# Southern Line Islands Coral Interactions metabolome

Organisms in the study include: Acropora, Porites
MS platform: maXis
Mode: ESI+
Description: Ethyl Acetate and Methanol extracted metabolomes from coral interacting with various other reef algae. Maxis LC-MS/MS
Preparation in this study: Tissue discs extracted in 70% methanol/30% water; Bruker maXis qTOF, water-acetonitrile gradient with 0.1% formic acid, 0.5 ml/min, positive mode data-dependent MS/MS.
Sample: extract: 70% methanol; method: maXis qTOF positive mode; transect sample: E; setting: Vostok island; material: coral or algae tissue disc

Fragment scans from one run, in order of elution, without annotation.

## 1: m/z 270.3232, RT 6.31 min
- 98.989, 34
- 101.015, 37
- 109.007, 31
- 125.009, 30
- 133.075, 32
- 145.076, 37
- 156.176, 31
- 158.190, 100
- 159.193, 67
- 170.085, 35
- 176.904, 40
- 183.069, 30
- 183.099, 37
- 197.010, 47

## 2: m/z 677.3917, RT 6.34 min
- 122.981, 51
- 152.148, 58
- 245.230, 49
- 291.122, 48
- 305.104, 53
- 335.144, 52
- 339.300, 53
- 346.950, 53
- 366.183, 58
- 408.278, 100
- 537.170, 52
- 569.913, 70
- 580.126, 58
- 633.160, 49

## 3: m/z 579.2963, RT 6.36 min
- 130.055, 12
- 216.151, 12
- 218.934, 12
- 231.987, 13
- 240.136, 13
- 293.150, 14
- 301.139, 20
- 353.267, 100
- 354.275, 21
- 364.030, 19
- 372.233, 12
- 446.733, 12
- 495.073, 12
- 577.272, 15

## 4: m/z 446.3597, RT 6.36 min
- 127.069, 18
- 147.118, 23
- 175.045, 15
- 236.149, 100
- 237.146, 17
- 244.165, 19
- 258.207, 15
- 276.269, 17
- 285.240, 20
- 386.232, 17
- 388.402, 15
- 403.183, 16
- 405.251, 17
- 408.202, 15

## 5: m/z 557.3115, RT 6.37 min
- 191.003, 49
- 219.211, 36
- 229.116, 38
- 239.236, 78
- 240.238, 32
- 263.130, 36
- 279.158, 56
- 296.187, 32
- 301.144, 36
- 313.273, 100
- 444.062, 36
- 448.160, 34
- 454.096, 38
- 501.292, 36

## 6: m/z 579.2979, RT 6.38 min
- 123.043, 17
- 209.126, 16
- 214.100, 16
- 230.988, 21
- 235.111, 15
- 249.002, 18
- 258.989, 17
- 279.159, 17
- 297.298, 16
- 322.242, 19
- 342.050, 15
- 353.267, 100
- 354.268, 20
- 406.146, 16

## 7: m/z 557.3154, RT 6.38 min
- 95.089, 32
- 109.107, 26
- 110.034, 24
- 135.117, 25
- 225.139, 25
- 239.239, 86
- 240.241, 25
- 242.306, 26
- 272.153, 27
- 313.272, 100
- 331.275, 32
- 333.314, 24
- 350.088, 26
- 502.314, 26

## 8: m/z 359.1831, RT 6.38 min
- 101.994, 85
- 156.034, 64
- 163.111, 67
- 168.095, 75
- 228.057, 74
- 244.097, 87
- 249.185, 100
- 251.116, 67
- 255.888, 64
- 263.964, 64
- 290.152, 68
- 317.138, 74
- 357.205, 74
- 357.254, 71

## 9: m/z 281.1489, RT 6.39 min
- 107.044, 37
- 111.101, 30
- 131.083, 35
- 147.117, 31
- 149.024, 100
- 150.032, 31
- 173.133, 29
- 184.116, 30
- 191.976, 30
- 196.065, 34
- 198.932, 32
- 210.126, 31
- 224.125, 73
- 242.282, 31

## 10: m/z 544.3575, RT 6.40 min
- 104.106, 39
- 125.000, 12
- 154.197, 8
- 183.783, 7
- 184.074, 100
- 185.083, 11
- 199.038, 8
- 258.112, 12
- 279.138, 10
- 343.134, 7
- 395.487, 8
- 448.945, 7
- 451.505, 7
- 489.236, 8

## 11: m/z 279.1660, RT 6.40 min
- 105.072, 30
- 115.059, 34
- 121.024, 24
- 146.029, 39
- 149.022, 100
- 150.032, 32
- 150.088, 27
- 158.997, 30
- 183.921, 27
- 186.087, 32
- 186.921, 29
- 225.130, 25
- 262.111, 34
- 267.045, 30

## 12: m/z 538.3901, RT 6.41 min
- 104.108, 83
- 123.118, 100
- 148.129, 91
- 169.976, 93
- 171.115, 84
- 175.111, 84
- 184.072, 91
- 221.125, 81
- 258.281, 95
- 263.142, 81
- 285.232, 84
- 428.832, 90
- 434.862, 93
- 478.280, 100

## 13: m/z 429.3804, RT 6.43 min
- 115.088, 71
- 116.071, 60
- 123.080, 50
- 129.103, 100
- 147.113, 68
- 156.036, 46
- 162.108, 54
- 163.111, 46
- 172.124, 46
- 244.262, 46
- 261.017, 50
- 269.163, 53
- 280.143, 47
- 393.234, 49

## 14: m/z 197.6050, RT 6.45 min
- 100.987, 44
- 106.993, 48
- 114.096, 46
- 116.975, 49
- 138.958, 58
- 147.070, 52
- 147.140, 45
- 156.084, 45
- 156.960, 79
- 159.077, 57
- 165.084, 83
- 174.971, 100
- 177.083, 54
- 193.988, 44

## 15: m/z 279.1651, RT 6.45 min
- 77.884, 29
- 93.966, 22
- 104.908, 23
- 121.031, 21
- 149.024, 67
- 150.096, 23
- 195.089, 26
- 203.145, 20
- 212.092, 23
- 217.940, 20
- 224.129, 100
- 225.094, 23
- 239.126, 21
- 250.939, 21

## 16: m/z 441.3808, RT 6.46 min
- 115.088, 90
- 116.072, 100
- 117.079, 36
- 141.066, 41
- 158.078, 52
- 173.988, 38
- 195.140, 41
- 252.148, 43
- 259.101, 41
- 269.115, 42
- 273.916, 47
- 424.332, 59
- 434.261, 37
- 439.256, 59

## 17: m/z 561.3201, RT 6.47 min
- 104.114, 100
- 141.043, 66
- 146.106, 75
- 226.123, 68
- 314.285, 82
- 339.352, 71
- 347.186, 69
- 367.072, 72
- 407.254, 68
- 453.541, 78
- 458.855, 88
- 532.054, 94
- 540.290, 71
- 559.283, 91

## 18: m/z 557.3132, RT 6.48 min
- 133.107, 60
- 137.130, 55
- 157.130, 70
- 169.902, 71
- 238.112, 62
- 263.079, 65
- 285.224, 56
- 287.214, 58
- 287.237, 95
- 313.271, 100
- 314.276, 75
- 319.187, 59
- 344.342, 56
- 429.979, 58

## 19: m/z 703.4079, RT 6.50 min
- 178.991, 77
- 264.107, 100
- 325.110, 87
- 367.251, 87
- 388.223, 94
- 399.221, 74
- 431.698, 96
- 435.203, 85
- 437.182, 74
- 532.008, 74
- 550.268, 87
- 566.337, 87
- 578.264, 77
- 619.206, 89

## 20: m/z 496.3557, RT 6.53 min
- 107.093, 32
- 133.064, 33
- 135.117, 34
- 143.107, 36
- 184.075, 63
- 195.024, 33
- 221.759, 33
- 236.146, 100
- 286.307, 33
- 304.111, 37
- 313.282, 64
- 369.948, 33
- 417.097, 33
- 478.363, 49

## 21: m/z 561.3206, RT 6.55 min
- 147.079, 49
- 155.044, 44
- 235.137, 48
- 239.238, 56
- 243.199, 44
- 289.150, 69
- 292.976, 48
- 293.173, 100
- 293.215, 71
- 295.222, 44
- 313.269, 60
- 407.430, 47
- 421.249, 46
- 529.325, 47

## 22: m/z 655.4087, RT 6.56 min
- 163.062, 38
- 239.237, 90
- 240.235, 26
- 266.847, 26
- 289.155, 35
- 313.270, 100
- 314.275, 74
- 333.201, 25
- 387.062, 23
- 390.308, 28
- 391.248, 34
- 392.210, 34
- 392.312, 26
- 595.253, 28

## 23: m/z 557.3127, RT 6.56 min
- 104.107, 3
- 177.031, 6
- 233.091, 30
- 239.238, 4
- 240.241, 4
- 285.227, 5
- 289.153, 100
- 290.157, 20
- 291.163, 5
- 293.170, 4
- 297.099, 3
- 307.167, 9
- 313.275, 7
- 314.280, 6

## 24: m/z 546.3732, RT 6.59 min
- 104.105, 29
- 125.002, 19
- 130.086, 17
- 175.113, 18
- 184.074, 100
- 230.150, 22
- 243.292, 17
- 278.145, 23
- 280.190, 19
- 301.136, 19
- 309.056, 20
- 328.192, 17
- 350.067, 18
- 546.379, 33

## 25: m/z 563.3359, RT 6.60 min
- 161.982, 47
- 178.094, 42
- 238.931, 53
- 269.199, 47
- 308.157, 54
- 316.199, 53
- 339.282, 100
- 340.298, 50
- 383.148, 45
- 408.161, 47
- 428.485, 70
- 464.327, 53
- 507.272, 50
- 515.974, 46

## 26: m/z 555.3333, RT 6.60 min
- 98.979, 27
- 117.070, 28
- 179.185, 28
- 233.084, 41
- 239.234, 36
- 240.242, 28
- 257.256, 27
- 269.232, 71
- 289.154, 41
- 289.182, 32
- 313.276, 100
- 378.270, 28
- 404.294, 28
- 493.188, 33

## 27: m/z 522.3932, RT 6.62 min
- 135.119, 23
- 145.104, 15
- 155.098, 12
- 173.094, 13
- 187.147, 11
- 207.107, 12
- 219.140, 12
- 236.149, 100
- 237.135, 12
- 255.124, 14
- 265.139, 14
- 295.930, 12
- 343.079, 12
- 460.380, 15

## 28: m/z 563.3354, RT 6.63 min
- 132.098, 64
- 133.029, 66
- 242.283, 92
- 295.170, 57
- 296.985, 53
- 301.133, 71
- 339.288, 100
- 340.294, 79
- 419.457, 73
- 431.308, 57
- 447.297, 94
- 452.998, 64
- 561.290, 90
- 561.350, 64

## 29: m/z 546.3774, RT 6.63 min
- 93.055, 18
- 104.107, 19
- 127.038, 17
- 133.066, 17
- 184.073, 99
- 184.099, 30
- 185.076, 17
- 223.169, 16
- 256.295, 24
- 302.114, 18
- 305.215, 15
- 457.288, 22
- 458.288, 22
- 546.376, 100

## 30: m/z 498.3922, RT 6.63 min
- 126.977, 37
- 137.059, 37
- 137.093, 37
- 165.028, 40
- 184.074, 64
- 189.170, 39
- 209.119, 40
- 236.148, 100
- 242.283, 39
- 382.093, 45
- 387.222, 46
- 447.234, 38
- 480.362, 38
- 482.427, 40

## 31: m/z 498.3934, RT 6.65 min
- 121.101, 19
- 162.121, 18
- 184.072, 61
- 185.149, 18
- 199.033, 26
- 236.150, 100
- 239.261, 19
- 242.281, 33
- 285.139, 24
- 359.235, 20
- 360.863, 21
- 423.233, 21
- 482.372, 19
- 496.820, 21

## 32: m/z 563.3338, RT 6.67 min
- 163.114, 96
- 253.151, 90
- 255.096, 79
- 257.208, 79
- 259.123, 90
- 260.179, 100
- 317.110, 92
- 320.254, 94
- 332.098, 90
- 351.163, 81
- 365.125, 94
- 375.181, 96
- 399.925, 92
- 504.306, 92

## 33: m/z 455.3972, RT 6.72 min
- 77.016, 32
- 113.000, 40
- 115.086, 100
- 133.099, 29
- 139.086, 29
- 172.945, 30
- 192.972, 34
- 262.172, 28
- 286.210, 54
- 342.270, 39
- 346.231, 32
- 397.193, 32
- 435.283, 35
- 453.291, 39

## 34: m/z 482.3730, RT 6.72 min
- 53.892, 52
- 74.908, 63
- 104.106, 92
- 124.999, 51
- 135.087, 56
- 139.147, 55
- 185.077, 100
- 223.101, 57
- 240.093, 59
- 243.007, 51
- 291.958, 60
- 300.929, 59
- 348.096, 57
- 375.223, 57

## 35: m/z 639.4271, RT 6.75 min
- 238.105, 75
- 281.111, 69
- 286.142, 68
- 293.164, 68
- 330.103, 69
- 355.248, 91
- 451.200, 68
- 468.691, 68
- 510.551, 69
- 536.078, 77
- 580.395, 84
- 591.747, 97
- 595.235, 100
- 617.300, 72

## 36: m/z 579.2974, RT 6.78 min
- 133.082, 10
- 149.021, 13
- 166.088, 9
- 230.991, 27
- 248.999, 8
- 265.252, 10
- 352.715, 9
- 353.263, 100
- 354.269, 33
- 355.263, 14
- 395.275, 9
- 447.309, 9
- 481.320, 11
- 577.296, 15

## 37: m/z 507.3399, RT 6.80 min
- 147.019, 54
- 184.077, 53
- 193.080, 51
- 237.148, 52
- 239.276, 49
- 242.994, 49
- 248.065, 44
- 355.097, 47
- 371.145, 45
- 402.799, 48
- 433.277, 46
- 442.168, 51
- 505.320, 100
- 505.348, 80

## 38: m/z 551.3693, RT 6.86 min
- 145.105, 64
- 181.079, 63
- 187.161, 71
- 236.144, 97
- 263.237, 79
- 277.180, 88
- 287.352, 86
- 293.058, 64
- 358.824, 66
- 522.247, 64
- 531.250, 69
- 548.393, 100
- 549.301, 71
- 549.339, 84

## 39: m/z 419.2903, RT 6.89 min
- 123.116, 44
- 140.069, 43
- 146.980, 100
- 150.940, 41
- 156.049, 46
- 164.918, 40
- 221.057, 95
- 232.106, 49
- 249.189, 46
- 315.083, 44
- 321.140, 79
- 356.893, 52
- 377.215, 41
- 417.259, 44

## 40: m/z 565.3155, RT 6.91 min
- 167.995, 29
- 228.995, 24
- 241.118, 28
- 270.314, 61
- 293.173, 96
- 293.215, 23
- 294.181, 30
- 339.286, 100
- 354.682, 24
- 372.860, 24
- 414.107, 25
- 477.266, 25
- 562.368, 33
- 563.334, 36

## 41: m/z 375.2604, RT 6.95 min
- 106.068, 56
- 111.085, 64
- 121.103, 100
- 123.078, 51
- 145.107, 59
- 161.102, 56
- 185.132, 55
- 249.117, 68
- 259.162, 53
- 286.933, 61
- 303.064, 52
- 317.188, 62
- 326.061, 60
- 330.222, 53

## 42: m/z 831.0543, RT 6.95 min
- 191.113, 15
- 348.290, 14
- 350.965, 13
- 414.985, 19
- 415.055, 14
- 415.988, 13
- 442.976, 100
- 443.981, 36
- 444.974, 94
- 445.980, 16
- 446.970, 60
- 460.990, 27
- 686.985, 14
- 801.020, 15

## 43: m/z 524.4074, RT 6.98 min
- 121.064, 27
- 161.072, 31
- 234.148, 26
- 236.150, 100
- 237.156, 24
- 270.315, 41
- 271.317, 34
- 272.965, 32
- 347.192, 24
- 411.075, 25
- 435.313, 37
- 467.207, 25
- 506.379, 33
- 522.598, 27

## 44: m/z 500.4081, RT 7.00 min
- 102.095, 17
- 168.822, 18
- 190.144, 13
- 211.157, 13
- 218.129, 13
- 236.148, 100
- 237.161, 15
- 265.244, 15
- 277.108, 14
- 340.045, 14
- 350.143, 13
- 473.249, 13
- 482.375, 25
- 482.420, 17

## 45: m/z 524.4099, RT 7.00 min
- 107.052, 25
- 144.106, 26
- 147.827, 27
- 236.148, 100
- 237.154, 49
- 256.073, 29
- 265.134, 27
- 319.216, 26
- 419.178, 33
- 435.304, 56
- 437.216, 27
- 506.387, 73
- 507.140, 26
- 522.225, 31

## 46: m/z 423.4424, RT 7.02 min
- 132.972, 25
- 140.141, 100
- 149.012, 24
- 153.026, 31
- 163.170, 23
- 169.026, 22
- 205.084, 23
- 208.105, 23
- 218.111, 26
- 236.129, 22
- 238.114, 23
- 322.395, 25
- 420.294, 28
- 421.290, 50

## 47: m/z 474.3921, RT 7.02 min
- 95.094, 15
- 105.072, 19
- 114.092, 15
- 123.080, 15
- 189.159, 18
- 204.179, 16
- 236.148, 100
- 295.225, 16
- 325.214, 18
- 349.171, 15
- 398.350, 17
- 407.190, 16
- 425.742, 17
- 456.365, 36

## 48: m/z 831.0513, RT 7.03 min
- 143.107, 14
- 414.983, 22
- 442.979, 100
- 443.979, 38
- 444.976, 60
- 446.971, 42
- 455.144, 14
- 460.982, 27
- 466.987, 17
- 596.249, 16
- 627.374, 16
- 675.147, 15
- 739.178, 14
- 763.058, 18

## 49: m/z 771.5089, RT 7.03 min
- 132.988, 70
- 142.038, 87
- 164.921, 57
- 184.075, 100
- 185.075, 63
- 265.104, 60
- 372.879, 66
- 376.180, 61
- 376.236, 60
- 389.223, 61
- 419.194, 71
- 445.414, 57
- 457.044, 60
- 599.675, 61

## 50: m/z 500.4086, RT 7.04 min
- 108.093, 22
- 116.069, 17
- 213.108, 17
- 233.044, 20
- 236.148, 100
- 237.153, 17
- 248.210, 19
- 265.143, 17
- 291.092, 18
- 349.208, 20
- 361.839, 18
- 384.088, 21
- 439.257, 17
- 482.384, 61

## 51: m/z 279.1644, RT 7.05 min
- 113.055, 31
- 125.025, 36
- 134.937, 34
- 147.031, 36
- 149.023, 100
- 163.147, 53
- 165.087, 32
- 169.057, 37
- 194.968, 32
- 215.950, 32
- 219.132, 32
- 224.122, 31
- 239.144, 40
- 277.181, 38

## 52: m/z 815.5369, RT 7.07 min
- 119.095, 71
- 133.091, 89
- 134.999, 93
- 135.050, 68
- 211.142, 62
- 292.226, 68
- 314.200, 66
- 374.233, 70
- 415.095, 93
- 419.181, 66
- 421.180, 95
- 442.987, 100
- 741.349, 70
- 770.769, 84

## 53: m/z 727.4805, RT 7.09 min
- 133.086, 91
- 184.078, 80
- 225.231, 81
- 230.211, 100
- 237.117, 81
- 350.943, 96
- 373.236, 93
- 379.293, 83
- 391.192, 91
- 403.279, 89
- 423.232, 85
- 438.110, 83
- 451.800, 81
- 461.279, 96

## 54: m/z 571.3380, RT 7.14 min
- 122.069, 17
- 133.086, 20
- 135.117, 17
- 270.319, 35
- 279.182, 19
- 291.235, 26
- 293.172, 59
- 294.170, 20
- 297.243, 21
- 301.142, 100
- 412.165, 19
- 483.347, 17
- 569.376, 18
- 569.819, 20

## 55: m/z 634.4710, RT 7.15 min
- 133.087, 39
- 255.074, 45
- 270.313, 100
- 273.188, 40
- 335.266, 50
- 355.221, 53
- 361.166, 41
- 383.964, 41
- 411.729, 39
- 420.181, 49
- 522.375, 42
- 538.006, 40
- 617.426, 41
- 620.246, 52

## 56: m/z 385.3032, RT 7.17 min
- 107.088, 53
- 109.065, 62
- 121.108, 65
- 123.114, 53
- 133.100, 61
- 150.955, 54
- 176.108, 53
- 222.142, 65
- 243.054, 60
- 244.032, 63
- 276.117, 100
- 283.938, 60
- 315.231, 53
- 333.209, 63

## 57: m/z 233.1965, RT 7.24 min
- 98.978, 19
- 107.088, 22
- 116.933, 26
- 117.065, 22
- 133.097, 34
- 149.095, 22
- 157.110, 22
- 161.089, 27
- 177.148, 26
- 179.146, 22
- 189.118, 22
- 217.157, 100
- 218.161, 21
- 223.934, 19

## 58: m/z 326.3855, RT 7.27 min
- 109.099, 100
- 117.068, 58
- 124.083, 68
- 125.018, 60
- 147.118, 58
- 161.044, 80
- 163.028, 60
- 197.114, 65
- 212.858, 77
- 226.072, 57
- 237.142, 68
- 253.053, 74
- 283.080, 68
- 286.314, 75

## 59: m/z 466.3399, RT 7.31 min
- 185.100, 52
- 194.132, 43
- 208.105, 46
- 230.133, 45
- 264.926, 50
- 294.313, 61
- 314.899, 42
- 338.670, 64
- 351.171, 42
- 399.253, 55
- 418.004, 43
- 463.297, 100
- 464.276, 87
- 464.305, 50

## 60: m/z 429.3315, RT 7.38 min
- 109.105, 85
- 173.081, 87
- 211.012, 80
- 215.126, 73
- 290.115, 73
- 300.812, 75
- 311.212, 90
- 313.251, 78
- 313.301, 68
- 313.375, 85
- 317.968, 72
- 318.224, 100
- 319.080, 83
- 326.309, 95

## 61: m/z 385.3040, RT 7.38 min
- 119.084, 68
- 125.096, 74
- 127.076, 68
- 134.103, 74
- 154.103, 100
- 157.982, 68
- 167.103, 82
- 171.120, 71
- 186.919, 68
- 232.910, 78
- 247.123, 80
- 275.123, 71
- 286.310, 71
- 300.246, 74

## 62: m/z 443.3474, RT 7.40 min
- 129.149, 96
- 137.091, 84
- 153.048, 84
- 221.078, 84
- 227.144, 91
- 235.178, 91
- 239.089, 87
- 252.167, 96
- 265.263, 89
- 269.079, 95
- 279.077, 100
- 331.226, 82
- 361.196, 85
- 432.306, 85

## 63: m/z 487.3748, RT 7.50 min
- 101.060, 78
- 116.069, 100
- 137.061, 80
- 183.115, 80
- 273.219, 91
- 309.214, 80
- 313.940, 93
- 341.173, 78
- 364.184, 78
- 373.218, 78
- 377.228, 89
- 401.167, 80
- 429.256, 80
- 485.310, 80

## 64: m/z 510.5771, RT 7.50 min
- 163.152, 60
- 193.130, 56
- 195.103, 72
- 206.982, 60
- 236.172, 57
- 249.215, 60
- 267.198, 60
- 282.310, 71
- 287.332, 68
- 324.651, 59
- 401.165, 60
- 449.242, 64
- 492.585, 70
- 507.323, 100

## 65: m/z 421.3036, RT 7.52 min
- 109.102, 41
- 119.086, 40
- 147.121, 44
- 250.146, 42
- 256.028, 40
- 289.149, 43
- 292.973, 42
- 355.214, 55
- 378.345, 40
- 385.263, 41
- 403.281, 83
- 404.287, 100
- 419.282, 84
- 419.323, 49

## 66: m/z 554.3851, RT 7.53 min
- 183.120, 72
- 186.115, 70
- 206.146, 75
- 268.951, 72
- 284.290, 78
- 309.195, 72
- 389.265, 70
- 405.485, 75
- 467.804, 73
- 476.115, 100
- 493.247, 73
- 516.554, 78
- 532.309, 95
- 535.240, 84

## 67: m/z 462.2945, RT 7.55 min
- 153.131, 34
- 181.123, 29
- 195.001, 29
- 196.134, 32
- 203.088, 29
- 208.132, 100
- 248.130, 60
- 290.143, 34
- 330.077, 31
- 348.271, 31
- 402.257, 83
- 415.496, 35
- 443.311, 48
- 460.271, 42

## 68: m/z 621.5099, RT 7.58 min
- 123.118, 53
- 165.164, 39
- 293.279, 36
- 341.186, 66
- 347.195, 70
- 387.396, 57
- 405.076, 40
- 405.411, 100
- 405.476, 42
- 406.411, 73
- 424.433, 36
- 553.362, 38
- 619.382, 47
- 619.441, 42

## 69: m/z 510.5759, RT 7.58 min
- 109.063, 56
- 183.080, 57
- 204.987, 66
- 207.064, 66
- 207.138, 65
- 230.136, 67
- 235.135, 60
- 254.284, 87
- 294.176, 56
- 317.720, 63
- 342.270, 100
- 451.327, 84
- 492.548, 74
- 507.329, 59

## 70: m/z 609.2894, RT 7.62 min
- 164.921, 54
- 193.190, 56
- 199.164, 61
- 293.136, 59
- 294.176, 54
- 346.949, 68
- 369.247, 100
- 465.735, 57
- 471.115, 56
- 494.263, 60
- 591.262, 79
- 592.327, 66
- 607.245, 56
- 607.297, 57

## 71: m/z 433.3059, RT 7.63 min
- 163.032, 35
- 167.082, 42
- 169.025, 36
- 190.159, 42
- 235.171, 39
- 243.059, 35
- 263.082, 36
- 269.127, 37
- 275.142, 41
- 319.150, 35
- 379.180, 36
- 379.339, 40
- 415.281, 37
- 431.271, 100

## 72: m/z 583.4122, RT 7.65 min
- 137.105, 46
- 157.100, 40
- 210.114, 38
- 215.128, 46
- 252.072, 44
- 286.190, 38
- 289.179, 38
- 291.224, 40
- 313.188, 38
- 323.149, 37
- 336.178, 41
- 450.853, 38
- 498.831, 43
- 581.317, 100

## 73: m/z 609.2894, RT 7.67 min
- 267.202, 62
- 276.194, 63
- 325.171, 60
- 356.280, 62
- 381.238, 71
- 398.060, 62
- 442.797, 60
- 531.292, 81
- 533.234, 79
- 567.294, 63
- 591.256, 100
- 607.285, 74
- 607.347, 97
- 607.404, 82

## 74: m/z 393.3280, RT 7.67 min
- 121.025, 38
- 137.135, 39
- 147.118, 42
- 149.023, 45
- 164.094, 41
- 164.834, 45
- 175.016, 41
- 262.181, 100
- 263.183, 44
- 276.196, 58
- 278.198, 41
- 285.012, 40
- 303.213, 39
- 391.252, 42

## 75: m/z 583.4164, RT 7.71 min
- 123.083, 33
- 137.135, 31
- 157.111, 40
- 224.804, 45
- 273.188, 35
- 302.208, 100
- 303.203, 59
- 331.228, 35
- 342.221, 41
- 361.192, 33
- 385.255, 31
- 461.339, 36
- 545.348, 37
- 581.380, 35

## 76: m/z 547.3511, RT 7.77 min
- 111.046, 25
- 194.997, 22
- 210.123, 17
- 251.022, 34
- 253.031, 18
- 269.034, 100
- 299.192, 16
- 307.162, 26
- 361.287, 19
- 387.285, 19
- 388.250, 16
- 449.329, 19
- 488.326, 16
- 533.588, 17

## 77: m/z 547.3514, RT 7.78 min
- 149.056, 38
- 193.108, 40
- 194.997, 50
- 247.138, 41
- 251.025, 57
- 269.037, 100
- 281.180, 35
- 319.176, 35
- 327.922, 35
- 403.328, 35
- 412.933, 38
- 448.793, 42
- 545.286, 37
- 547.357, 74

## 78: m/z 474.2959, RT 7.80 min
- 165.089, 38
- 193.094, 21
- 202.118, 33
- 203.123, 43
- 238.146, 100
- 242.116, 31
- 272.173, 20
- 285.106, 19
- 307.117, 25
- 307.170, 23
- 362.166, 48
- 363.148, 19
- 414.258, 22
- 446.473, 21

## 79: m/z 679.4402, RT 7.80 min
- 126.100, 47
- 177.110, 47
- 292.122, 44
- 295.130, 49
- 333.274, 44
- 352.190, 59
- 361.287, 46
- 374.299, 100
- 378.287, 45
- 392.317, 45
- 416.788, 55
- 449.316, 44
- 673.870, 59
- 677.398, 50

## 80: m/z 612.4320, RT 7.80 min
- 153.092, 45
- 319.158, 44
- 333.267, 42
- 358.236, 42
- 391.272, 47
- 420.147, 43
- 441.721, 50
- 528.849, 46
- 547.833, 41
- 574.412, 46
- 589.015, 46
- 594.500, 44
- 609.267, 100
- 610.271, 46

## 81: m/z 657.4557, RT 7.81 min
- 267.124, 98
- 273.188, 19
- 323.184, 100
- 327.868, 23
- 333.296, 21
- 374.300, 40
- 375.318, 32
- 396.347, 20
- 415.171, 40
- 416.178, 30
- 433.192, 29
- 508.318, 26
- 595.277, 20
- 604.226, 22

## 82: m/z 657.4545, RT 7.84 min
- 219.176, 24
- 267.123, 59
- 268.127, 24
- 269.124, 24
- 323.185, 100
- 324.187, 24
- 374.296, 44
- 375.306, 28
- 415.173, 40
- 416.181, 30
- 433.188, 19
- 459.247, 22
- 527.294, 26
- 528.309, 42

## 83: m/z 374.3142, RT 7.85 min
- 109.098, 60
- 135.004, 70
- 141.043, 69
- 147.024, 63
- 157.100, 81
- 163.106, 76
- 239.166, 88
- 277.064, 61
- 289.148, 100
- 303.186, 69
- 307.082, 64
- 331.159, 61
- 335.195, 81
- 359.194, 61

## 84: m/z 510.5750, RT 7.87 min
- 107.089, 65
- 133.098, 57
- 139.864, 56
- 161.056, 56
- 178.129, 59
- 228.926, 57
- 255.294, 57
- 282.316, 67
- 337.155, 60
- 425.101, 59
- 448.287, 72
- 467.343, 60
- 492.537, 100
- 508.328, 57

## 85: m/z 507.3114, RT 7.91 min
- 139.075, 45
- 151.035, 44
- 181.087, 48
- 193.077, 45
- 193.166, 54
- 203.068, 46
- 203.096, 49
- 254.283, 90
- 258.292, 55
- 297.116, 45
- 459.328, 46
- 461.330, 47
- 504.334, 66
- 505.322, 100

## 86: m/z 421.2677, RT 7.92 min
- 111.078, 26
- 123.133, 28
- 133.100, 26
- 153.053, 72
- 161.134, 27
- 171.068, 32
- 223.068, 30
- 247.091, 27
- 309.135, 100
- 312.213, 41
- 355.196, 37
- 418.272, 33
- 419.276, 32
- 421.265, 36

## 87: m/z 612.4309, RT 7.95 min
- 71.979, 44
- 93.070, 46
- 157.130, 55
- 186.119, 40
- 211.110, 41
- 215.140, 50
- 271.224, 42
- 333.150, 43
- 355.060, 42
- 365.253, 41
- 489.826, 42
- 563.375, 46
- 609.271, 100
- 610.279, 73

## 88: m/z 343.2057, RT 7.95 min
- 110.973, 68
- 123.080, 69
- 140.031, 79
- 159.029, 65
- 160.995, 100
- 172.090, 68
- 173.091, 65
- 184.080, 84
- 193.047, 65
- 195.054, 66
- 198.110, 63
- 220.179, 65
- 263.095, 63
- 278.088, 87

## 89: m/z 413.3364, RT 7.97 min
- 94.039, 78
- 135.051, 78
- 139.076, 72
- 141.034, 68
- 158.112, 100
- 159.120, 73
- 163.152, 77
- 201.164, 87
- 211.082, 70
- 311.194, 68
- 329.235, 72
- 340.195, 72
- 372.879, 83
- 411.224, 72

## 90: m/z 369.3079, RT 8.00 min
- 109.097, 89
- 112.064, 91
- 121.073, 80
- 123.082, 80
- 126.903, 93
- 133.107, 81
- 137.130, 91
- 151.116, 100
- 155.078, 83
- 164.150, 80
- 281.163, 83
- 289.112, 91
- 315.223, 94
- 341.251, 83

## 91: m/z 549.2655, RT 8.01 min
- 111.040, 40
- 119.086, 61
- 286.094, 26
- 293.136, 22
- 347.228, 24
- 349.207, 31
- 419.180, 23
- 476.218, 38
- 517.341, 22
- 521.254, 100
- 522.239, 24
- 533.250, 22
- 533.642, 25
- 547.387, 23
